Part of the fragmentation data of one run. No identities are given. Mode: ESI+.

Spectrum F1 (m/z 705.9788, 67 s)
[203.053(5) 592.907(4) 643.884(5) 644.010(100) 645.024(25) 646.014(4) 705.976(15)]

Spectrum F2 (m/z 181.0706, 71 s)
[97.968(6) 137.083(12) 138.070(22) 139.068(12) 141.962(5) 157.979(9) 159.971(21) 164.077(14) 181.073(100)]

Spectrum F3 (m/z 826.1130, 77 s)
[188.071(20) 204.063(10) 205.098(29) 206.102(12) 236.103(10) 331.986(8) 393.010(8) 539.996(10) 555.994(11) 582.988(14) 622.031(100) 644.006(15) 717.084(9) 812.952(8)]

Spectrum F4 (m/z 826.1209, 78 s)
[188.071(16) 203.055(7) 205.096(46) 247.933(5) 290.940(9) 415.980(5) 442.950(7) 448.960(5) 459.840(4) 540.006(5) 622.031(100) 623.023(19) 644.013(11) 706.002(8)]

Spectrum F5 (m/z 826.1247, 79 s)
[188.071(37) 205.099(30) 206.103(7) 505.525(4) 622.028(100) 623.034(26) 624.050(5) 644.014(8)]

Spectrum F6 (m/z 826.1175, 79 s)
[188.073(20) 205.101(21) 206.104(11) 540.000(5) 622.030(100) 623.027(13)]

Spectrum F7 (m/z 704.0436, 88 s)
[585.428(5) 600.765(4) 617.986(4) 644.008(100) 645.016(13)]

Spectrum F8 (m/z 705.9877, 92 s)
[644.009(100) 645.014(19) 705.987(13)]

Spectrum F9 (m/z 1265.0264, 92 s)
[644.002(100) 644.970(9) 645.011(12) 646.013(12) 780.750(12) 805.226(6) 877.726(6) 906.399(6) 1010.670(6) 1023.885(6) 1054.820(6) 1060.943(10) 1076.827(9) 1173.826(6)]

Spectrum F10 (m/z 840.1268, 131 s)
[175.034(7) 298.998(11) 409.110(6) 444.883(9) 444.955(8) 445.874(7) 471.490(13) 583.022(10) 644.015(100) 645.007(11) 652.978(7) 733.913(7) 794.102(10) 821.779(6)]

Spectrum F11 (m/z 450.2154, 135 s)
[151.132(4) 186.044(5) 189.115(6) 199.112(6) 202.074(5) 257.178(4) 274.180(33) 275.186(7) 276.181(5) 279.844(9) 330.025(4) 377.954(8) 445.211(4) 450.215(100)]

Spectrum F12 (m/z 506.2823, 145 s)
[102.052(13) 159.091(32) 199.068(10) 344.871(12) 379.264(11) 459.219(10) 459.247(10) 486.734(10) 488.249(16) 488.314(11) 490.326(12) 497.030(13) 498.780(10) 506.283(100)]

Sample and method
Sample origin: Homo sapiens
Instrument: maXis
Preparation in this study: Blood plasma untargeted LC-MS/MS on a maXis qTOF, positive mode.
Time: 240 min after dosing
Material: blood plasma
Clinical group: before antibiotics
Treatment: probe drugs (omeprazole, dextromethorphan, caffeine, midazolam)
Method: LC-MS/MS positive mode maXis
Project: INN - Drug Metabolism Blood
